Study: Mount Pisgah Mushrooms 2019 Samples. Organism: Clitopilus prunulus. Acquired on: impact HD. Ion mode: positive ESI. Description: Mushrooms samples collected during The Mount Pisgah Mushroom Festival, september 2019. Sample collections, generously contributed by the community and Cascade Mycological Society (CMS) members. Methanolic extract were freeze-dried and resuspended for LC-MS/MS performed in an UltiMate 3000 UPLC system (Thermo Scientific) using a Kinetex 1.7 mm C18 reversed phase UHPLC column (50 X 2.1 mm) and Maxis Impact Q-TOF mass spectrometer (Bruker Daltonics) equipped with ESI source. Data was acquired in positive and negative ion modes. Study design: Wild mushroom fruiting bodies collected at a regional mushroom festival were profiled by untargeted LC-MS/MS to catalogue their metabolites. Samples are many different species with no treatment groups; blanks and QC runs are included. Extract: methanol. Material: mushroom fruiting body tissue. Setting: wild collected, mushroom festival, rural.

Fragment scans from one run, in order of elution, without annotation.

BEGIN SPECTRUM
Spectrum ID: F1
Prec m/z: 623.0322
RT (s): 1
mass/charge  abundance
289.9303  520
331.9429  748
351.9547  653
393.9625  1585
395.9602  401
413.9703  907
415.9669  890
455.9814  1285
475.9884  1765
477.9846  2792
540.0034  7719
541.0076  1073
558.0129  2398
559.0222  385
623.0317  9999
END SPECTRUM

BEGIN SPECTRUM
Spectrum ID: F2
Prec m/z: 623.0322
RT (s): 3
mass/charge  abundance
289.9297  392
331.9445  618
351.9525  560
393.9622  1467
413.9697  946
415.9651  983
455.9836  1062
457.9761  423
475.9884  1743
477.9852  2957
540.0031  8012
541.0062  987
558.0153  2458
623.0319  9999
END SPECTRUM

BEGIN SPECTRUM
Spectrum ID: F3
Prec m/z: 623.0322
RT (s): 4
mass/charge  abundance
289.9302  594
290.9141  366
331.9446  785
351.9510  491
393.9629  1236
413.9702  1107
415.9680  958
455.9809  1229
457.9771  376
475.9907  1960
477.9844  2935
540.0037  7909
541.0106  620
558.0148  2865
623.0325  9999
END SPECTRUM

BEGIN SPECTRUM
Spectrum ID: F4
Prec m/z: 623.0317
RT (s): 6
mass/charge  abundance
289.9297  411
331.9427  873
351.9503  631
353.9448  455
393.9649  1362
413.9701  899
415.9656  1233
455.9825  1434
475.9893  1540
477.9861  2844
478.9846  428
540.0037  7792
541.0043  1049
558.0157  2609
559.0233  414
623.0316  9999
END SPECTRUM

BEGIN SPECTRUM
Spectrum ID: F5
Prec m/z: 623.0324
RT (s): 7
mass/charge  abundance
269.9234  402
289.9285  436
331.9427  692
351.9508  406
393.9625  1470
413.9704  689
415.9658  938
455.9828  1363
475.9898  1339
477.9854  2889
540.0034  8163
541.0065  685
558.0154  2636
623.0319  9999
END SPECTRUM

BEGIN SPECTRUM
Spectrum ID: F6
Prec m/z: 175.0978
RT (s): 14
mass/charge  abundance
70.0327  9999
71.0184  266
71.0356  576
84.0506  266
98.0325  350
116.0437  1549
130.0717  2412
158.0682  400
175.0976  432
END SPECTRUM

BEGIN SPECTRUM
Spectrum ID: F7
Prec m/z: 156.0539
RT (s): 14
mass/charge  abundance
81.0133  970
82.0217  1715
83.0296  3142
93.0153  3593
95.0314  909
110.0438  9999
111.0470  822
END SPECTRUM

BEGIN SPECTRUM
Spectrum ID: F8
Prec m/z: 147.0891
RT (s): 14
mass/charge  abundance
70.0320  493
84.0136  9999
84.0501  8857
85.0150  521
85.0544  589
102.0646  1849
END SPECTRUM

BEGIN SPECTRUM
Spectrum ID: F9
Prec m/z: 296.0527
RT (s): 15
mass/charge  abundance
71.0400  258
86.0665  2934
104.0790  9999
105.0814  497
161.9722  939
236.9753  1985
296.0512  890
END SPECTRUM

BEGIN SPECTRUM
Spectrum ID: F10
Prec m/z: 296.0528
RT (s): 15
mass/charge  abundance
71.0406  237
86.0662  3181
104.0788  9999
105.0828  360
117.9788  608
120.0540  251
136.0510  262
161.9726  1406
163.9706  209
230.1207  323
236.1331  451
236.9756  2680
237.9797  211
238.9734  364
296.0533  1111
END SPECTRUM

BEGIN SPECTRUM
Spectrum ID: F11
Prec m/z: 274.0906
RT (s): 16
mass/charge  abundance
70.0328  966
84.0506  330
98.0322  354
104.0779  327
112.0591  474
116.0420  604
118.0591  1072
158.0686  487
175.0970  1736
187.0164  9999
188.0189  462
189.0165  799
211.1366  290
215.1197  352
257.1434  342
272.1549  259
274.0896  1116
END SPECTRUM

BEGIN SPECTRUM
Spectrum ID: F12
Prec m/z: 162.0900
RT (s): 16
mass/charge  abundance
84.0109  350
84.9978  5805
102.0624  8564
103.0102  5756
103.0678  660
128.0815  419
162.0899  9999
END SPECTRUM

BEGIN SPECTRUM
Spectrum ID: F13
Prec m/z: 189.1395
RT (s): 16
mass/charge  abundance
67.0221  296
70.0326  348
72.0478  247
84.0501  9999
85.0342  217
85.0539  501
86.0675  254
130.0609  1507
144.1142  1284
189.1404  590
END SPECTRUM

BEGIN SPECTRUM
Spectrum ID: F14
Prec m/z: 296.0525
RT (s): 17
mass/charge  abundance
71.0412  292
86.0659  2968
104.0789  9999
105.0814  400
117.9780  232
120.0524  215
161.9730  1268
236.1333  306
236.9747  1666
296.0526  821
END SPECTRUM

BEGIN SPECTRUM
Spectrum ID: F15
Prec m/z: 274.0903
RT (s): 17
mass/charge  abundance
70.0322  554
72.0483  216
84.0509  318
112.0591  220
116.0422  307
118.0604  716
156.0185  337
158.0708  360
171.0202  274
175.0979  1431
187.0161  9999
188.0192  463
189.0134  652
215.0143  217
215.1200  240
257.1465  345
272.1579  241
274.0905  1534
END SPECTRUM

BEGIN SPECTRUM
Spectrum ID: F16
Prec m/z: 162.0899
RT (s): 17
mass/charge  abundance
60.0487  636
84.0145  357
84.9981  6547
98.0292  468
102.0631  9999
103.0113  8700
103.0647  415
162.0896  9599
END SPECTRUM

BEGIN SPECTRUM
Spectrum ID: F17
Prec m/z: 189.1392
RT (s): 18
mass/charge  abundance
67.0219  244
70.0329  478
72.0492  363
84.0500  9999
85.0337  456
85.0539  282
86.0650  279
130.0609  1808
144.1143  1014
189.1373  394
END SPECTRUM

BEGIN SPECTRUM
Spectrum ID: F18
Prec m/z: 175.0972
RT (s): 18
mass/charge  abundance
70.0327  9999
71.0170  311
71.0341  373
72.0483  641
84.0488  582
98.0306  386
112.0604  348
116.0429  1354
117.0288  254
118.0590  212
130.0724  2135
131.0699  287
157.0861  271
158.0668  474
175.0988  437
END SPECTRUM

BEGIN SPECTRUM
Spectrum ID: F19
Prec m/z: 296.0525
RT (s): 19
mass/charge  abundance
84.0502  326
86.0663  2851
104.0788  9999
105.0835  451
116.0446  206
117.9806  200
120.0542  1192
161.9731  1052
166.0644  366
230.1211  429
236.1316  543
236.9748  2052
296.0533  773
END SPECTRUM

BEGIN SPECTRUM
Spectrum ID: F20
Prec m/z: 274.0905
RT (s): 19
mass/charge  abundance
70.0329  1107
84.0501  254
112.0597  936
116.0446  815
118.0594  517
130.0710  261
152.0820  324
158.0684  783
171.0200  202
175.0977  2492
187.0165  9999
188.0199  610
189.0162  578
198.0940  250
211.1348  296
213.1019  223
214.1373  246
215.0125  208
215.1216  296
257.1444  834
272.1545  227
274.0906  1575
END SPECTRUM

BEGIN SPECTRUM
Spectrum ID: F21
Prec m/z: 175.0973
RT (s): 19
mass/charge  abundance
70.0327  9999
71.0162  323
71.0360  474
72.0487  857
84.0491  342
97.0461  292
98.0304  285
116.0426  1330
117.0302  220
118.0599  520
128.0803  295
130.0725  2342
158.0681  321
175.0970  824
END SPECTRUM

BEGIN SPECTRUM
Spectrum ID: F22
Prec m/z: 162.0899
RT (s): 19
mass/charge  abundance
70.0323  362
84.0150  355
84.0497  284
84.9982  4851
86.0007  291
98.0304  461
100.0476  223
102.0628  9999
103.0106  6869
103.0665  546
104.0135  241
105.0167  282
120.0550  368
128.0812  264
162.0900  9760
END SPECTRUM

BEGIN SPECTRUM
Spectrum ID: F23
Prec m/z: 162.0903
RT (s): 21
mass/charge  abundance
70.0322  1097
71.0419  417
77.0085  1326
80.0213  503
84.0132  2212
84.9981  6450
88.0467  417
91.0240  806
95.0206  1920
98.0330  1788
100.0102  394
102.0159  411
102.0307  697
102.0633  9887
103.0111  8046
103.0253  6596
103.0673  691
105.0176  931
109.0399  411
117.0295  554
119.0216  623
120.0545  4697
123.0197  663
128.0802  731
144.0213  503
160.1145  657
162.0909  9999
END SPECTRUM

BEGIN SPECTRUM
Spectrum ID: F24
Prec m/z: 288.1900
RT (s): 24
mass/charge  abundance
70.0328  6039
86.0662  1629
98.0315  1808
112.0600  3972
115.0593  429
116.0440  2125
130.0719  1146
132.0763  469
138.1039  386
140.0580  716
141.0776  405
157.0853  679
158.0700  1682
166.1006  1410
173.1072  413
175.0983  9999
176.1009  587
183.1289  1826
208.1263  811
211.1259  1516
212.1102  1774
225.1548  1272
228.1528  1770
229.1381  2531
254.1364  501
271.1630  4314
272.1639  589
288.1899  5209
END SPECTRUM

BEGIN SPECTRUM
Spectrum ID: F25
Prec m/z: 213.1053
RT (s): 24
mass/charge  abundance
70.0329  9999
71.0351  338
72.0493  1413
98.0314  445
116.0439  6142
117.0468  214
213.1055  760
END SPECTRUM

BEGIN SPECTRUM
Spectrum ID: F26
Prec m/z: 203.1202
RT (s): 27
mass/charge  abundance
69.0378  739
70.0329  401
82.0337  277
84.0144  686
84.0505  404
86.0662  9999
87.0703  312
91.0247  437
98.0676  370
103.0281  358
115.0278  1195
117.0316  560
118.0386  4765
120.0553  464
128.0456  355
130.0403  1981
132.0561  1488
132.0772  858
142.0412  1262
143.0497  2539
144.0573  2441
146.0360  4797
156.0777  297
157.0535  587
158.0954  479
159.0673  1007
170.0389  1019
188.0509  641
END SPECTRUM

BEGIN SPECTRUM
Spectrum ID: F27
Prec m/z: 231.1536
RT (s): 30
mass/charge  abundance
69.0372  600
70.0331  2296
72.0488  5717
74.0284  1529
84.0137  230
84.0502  241
84.9984  6391
86.0014  310
86.0663  9999
87.0695  470
116.0439  4594
117.0471  341
132.0771  1144
142.0969  281
144.0785  511
173.0592  370
187.1245  304
END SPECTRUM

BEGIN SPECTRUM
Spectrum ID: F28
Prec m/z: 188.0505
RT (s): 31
mass/charge  abundance
86.0661  600
91.0245  1925
115.0274  3154
116.0334  714
117.0322  1645
118.0387  9999
119.0416  707
127.0286  207
128.0246  231
142.0412  2512
143.0491  7021
144.0560  2729
145.0598  281
146.0367  3410
147.0390  380
155.0381  616
170.0385  1159
188.0494  261
END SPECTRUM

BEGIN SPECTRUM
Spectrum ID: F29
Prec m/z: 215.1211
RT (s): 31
mass/charge  abundance
70.0327  3618
72.0490  3996
86.0657  317
116.0440  9999
117.0474  527
129.0776  207
END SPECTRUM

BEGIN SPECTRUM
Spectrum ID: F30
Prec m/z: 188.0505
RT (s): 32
mass/charge  abundance
86.0666  679
91.0248  1716
115.0276  3884
116.0331  707
117.0322  1562
118.0385  9999
119.0419  785
127.0289  205
142.0411  2549
143.0491  7138
144.0560  2573
145.0578  357
146.0365  3291
147.0397  355
155.0380  493
170.0387  1035
END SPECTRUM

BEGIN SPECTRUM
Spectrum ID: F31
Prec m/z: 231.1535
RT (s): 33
mass/charge  abundance
69.0374  792
70.0329  2778
72.0487  5073
74.0283  2041
84.0134  208
84.0502  226
84.9982  7519
86.0019  285
86.0664  9999
87.0694  476
116.0440  5659
117.0472  367
132.0773  876
144.0780  602
173.0604  418
END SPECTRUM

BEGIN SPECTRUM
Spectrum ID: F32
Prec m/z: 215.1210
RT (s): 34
mass/charge  abundance
70.0328  3662
72.0486  3823
84.0508  464
86.0657  526
110.0436  261
116.0439  9999
117.0466  444
215.1225  241
END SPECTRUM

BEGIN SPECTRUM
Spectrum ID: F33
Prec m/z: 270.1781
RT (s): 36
mass/charge  abundance
85.0094  225
86.0661  523
98.0313  2209
113.0808  362
116.0441  379
136.0372  2376
138.1032  1129
141.0779  751
166.1008  1616
182.1441  224
183.1290  6015
184.1325  582
211.1260  9999
212.1293  1058
253.1502  456
270.1781  1933
END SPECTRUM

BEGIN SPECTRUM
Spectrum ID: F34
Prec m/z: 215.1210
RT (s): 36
mass/charge  abundance
70.0326  3659
72.0490  3830
84.0498  624
86.0661  289
116.0441  9999
117.0476  370
END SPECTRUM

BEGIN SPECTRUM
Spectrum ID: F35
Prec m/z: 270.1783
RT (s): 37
mass/charge  abundance
70.0327  229
85.0099  204
86.0664  533
98.0313  2087
113.0801  353
116.0439  316
136.0373  2038
138.1037  1189
141.0782  825
166.1012  1776
182.1444  208
183.1290  6088
184.1325  573
211.1261  9999
212.1294  1084
225.1536  210
253.1510  517
270.1783  1832
END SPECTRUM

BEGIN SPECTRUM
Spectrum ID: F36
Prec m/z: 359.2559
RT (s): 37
mass/charge  abundance
70.0323  436
72.0489  727
84.0503  5253
86.0664  2556
101.0788  479
110.0446  343
116.0438  1421
129.0771  9999
130.0788  718
132.0775  320
138.1044  426
148.0372  674
175.0983  906
183.1287  1764
185.1446  972
188.0512  575
197.1460  969
200.1564  452
210.1426  496
211.1255  304
224.1586  409
228.1541  435
229.1385  438
231.1541  500
242.1711  368
247.1140  323
344.1652  405
359.2555  602
END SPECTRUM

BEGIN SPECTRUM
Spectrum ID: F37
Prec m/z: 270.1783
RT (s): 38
mass/charge  abundance
86.0664  431
98.0314  2118
113.0804  362
136.0375  1440
138.1036  1170
141.0787  857
166.1012  1769
182.1453  207
183.1291  6103
184.1323  705
210.1416  213
211.1262  9999
212.1300  1133
253.1510  520
270.1783  1996
END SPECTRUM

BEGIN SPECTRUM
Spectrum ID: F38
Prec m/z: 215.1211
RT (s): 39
mass/charge  abundance
70.0332  3798
72.0489  2751
84.0500  1037
86.0671  295
110.0449  442
116.0440  9999
117.0467  395
129.0764  555
141.0755  208
145.0526  202
END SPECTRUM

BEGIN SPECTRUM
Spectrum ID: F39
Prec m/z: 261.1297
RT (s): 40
mass/charge  abundance
70.0326  403
84.0137  9999
84.0504  1440
86.0661  9110
87.0702  526
101.0420  306
102.0264  2436
110.0432  399
116.0443  539
118.0377  456
120.0538  1516
124.9740  363
129.0401  587
129.0762  643
130.0249  641
130.0384  502
132.0559  507
132.0770  4362
133.0075  323
144.0565  814
146.0365  493
152.0849  414
157.0523  374
159.0686  749
170.0383  343
188.0509  774
197.1093  2756
198.1118  349
END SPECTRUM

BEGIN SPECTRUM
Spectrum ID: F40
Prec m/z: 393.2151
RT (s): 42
mass/charge  abundance
86.0663  1977
96.0155  486
116.0442  1279
128.0819  466
150.0683  898
164.0853  3676
168.0806  594
182.0968  527
188.0508  553
194.0982  1014
196.0769  729
196.1140  1385
198.0932  856
212.1101  2898
216.1057  1714
229.1384  1267
230.1221  9999
231.1256  1215
231.1533  2220
263.1609  601
307.1530  1363
309.1689  7211
310.1721  1133
311.1485  458
339.1806  1402
355.1769  1185
357.1926  2656
375.2033  610
END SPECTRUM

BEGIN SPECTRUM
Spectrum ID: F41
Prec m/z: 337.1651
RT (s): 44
mass/charge  abundance
84.0502  256
146.0366  456
149.0002  9999
150.0036  738
166.0281  746
188.0506  1103
232.0804  910
234.0963  345
278.0889  264
293.1736  270
337.1653  4724
END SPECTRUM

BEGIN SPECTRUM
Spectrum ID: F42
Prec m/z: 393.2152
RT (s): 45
mass/charge  abundance
86.0661  1509
116.0438  1439
128.0820  558
150.0679  1645
164.0851  3913
168.0807  713
182.0975  671
188.0505  687
194.0984  1088
196.0778  630
196.1144  1334
198.0932  1175
210.0948  455
212.1102  3332
216.1054  2151
229.1379  1242
230.1217  9999
231.1257  1295
231.1526  1968
248.1334  475
263.1603  899
307.1533  1628
309.1691  8193
310.1714  1210
339.1809  1350
355.1771  1321
357.1924  2578
375.2017  605
END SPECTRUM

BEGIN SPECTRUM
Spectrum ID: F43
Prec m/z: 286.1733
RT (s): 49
mass/charge  abundance
86.0660  918
98.0313  2502
113.0800  340
116.0439  475
127.0614  211
138.1030  1343
141.0780  878
166.1010  1985
167.1043  206
173.0710  264
183.1289  6772
184.1323  745
211.1260  9999
212.1289  1107
244.1494  406
269.1460  352
286.1740  1329
END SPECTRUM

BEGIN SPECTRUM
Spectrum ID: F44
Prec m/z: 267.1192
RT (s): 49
mass/charge  abundance
74.0284  1156
84.0493  229
91.0249  225
98.0315  379
103.0255  749
110.0443  437
118.0387  1251
120.0545  9999
121.0579  1031
130.0398  252
131.0237  318
132.0552  475
136.0371  4033
142.0414  337
143.0480  280
144.0571  1216
146.0365  4819
147.0394  584
149.0364  246
159.0667  890
166.0645  2033
166.1002  376
170.0384  405
176.0852  257
183.1288  827
188.0508  4758
189.0533  702
211.1257  1418
END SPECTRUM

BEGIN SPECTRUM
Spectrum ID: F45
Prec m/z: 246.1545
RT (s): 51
mass/charge  abundance
69.0370  292
83.0183  240
84.0504  461
84.9982  9999
86.0013  384
86.0662  3618
87.0692  200
129.0530  211
129.0772  285
144.0782  1284
185.0606  275
187.0771  673
199.0679  410
246.1544  695
END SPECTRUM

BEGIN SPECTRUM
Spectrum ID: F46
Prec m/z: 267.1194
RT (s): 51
mass/charge  abundance
74.0281  1102
103.0258  638
110.0449  378
118.0383  1127
120.0544  9999
121.0579  984
130.0392  233
131.0236  325
132.0557  486
136.0371  2861
137.0390  350
143.0492  325
144.0573  1050
146.0366  3935
147.0391  580
158.0743  295
159.0658  670
166.0645  1400
167.0675  211
170.0389  397
176.0865  204
183.1286  466
188.0509  3486
189.0533  484
211.1264  651
END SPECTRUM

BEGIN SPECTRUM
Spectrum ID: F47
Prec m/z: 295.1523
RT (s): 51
mass/charge  abundance
84.0137  800
84.0503  514
86.0664  3742
91.0248  991
102.0264  202
103.0259  277
110.0443  331
119.0224  1755
120.0265  214
120.0547  4631
121.0577  485
123.0178  257
129.0764  378
130.0407  258
132.0548  243
136.0487  9999
137.0537  791
144.0569  272
146.0363  900
147.0195  260
165.0322  967
166.0647  1365
182.0597  318
186.0726  307
188.0509  1062
189.0529  354
231.0955  405
276.1215  225
END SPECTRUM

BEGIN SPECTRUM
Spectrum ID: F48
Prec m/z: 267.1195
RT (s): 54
mass/charge  abundance
74.0281  757
86.0662  313
103.0264  635
110.0443  238
118.0387  1022
119.0422  249
120.0544  9999
121.0577  862
130.0390  314
131.0246  249
132.0559  524
136.0374  2505
137.0380  212
142.0404  276
143.0507  228
144.0570  1449
146.0367  4301
147.0393  417
149.0367  285
158.0729  221
159.0696  543
166.0645  1229
170.0385  469
188.0510  4243
189.0544  594
209.1094  252
211.1252  276
END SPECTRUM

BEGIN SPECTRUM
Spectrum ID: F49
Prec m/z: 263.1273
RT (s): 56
mass/charge  abundance
69.0368  699
70.0330  804
86.0661  8837
103.0259  1432
104.0248  1232
116.0433  1052
117.0315  503
118.0385  2059
120.0544  9999
121.0575  699
130.0390  1249
132.0559  2822
133.0075  1164
142.0414  861
143.0481  644
144.0567  4025
145.0592  573
146.0366  9540
147.0396  536
150.0347  1184
157.0529  643
159.0694  4304
160.0712  481
170.0387  1987
175.0644  479
188.0506  7782
189.0529  555
217.1160  630
END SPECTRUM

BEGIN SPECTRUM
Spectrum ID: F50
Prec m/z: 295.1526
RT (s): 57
mass/charge  abundance
84.0139  247
86.0661  1334
119.0214  349
120.0545  1626
136.0376  9999
137.0404  227
165.0324  334
166.0647  403
END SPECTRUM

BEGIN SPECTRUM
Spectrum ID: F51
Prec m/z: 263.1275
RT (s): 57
mass/charge  abundance
69.0373  722
70.0325  1082
84.0137  475
84.0506  557
86.0661  8422
87.0693  457
103.0264  1383
104.0256  994
110.0438  600
116.0436  470
118.0388  1871
120.0547  9999
121.0566  567
130.0391  1269
132.0561  3579
133.0066  1134
142.0416  1444
143.0491  493
144.0571  3708
145.0600  508
146.0366  6508
147.0404  535
150.0348  1488
157.0549  464
159.0698  4065
169.1110  678
170.0389  2147
188.0508  5624
END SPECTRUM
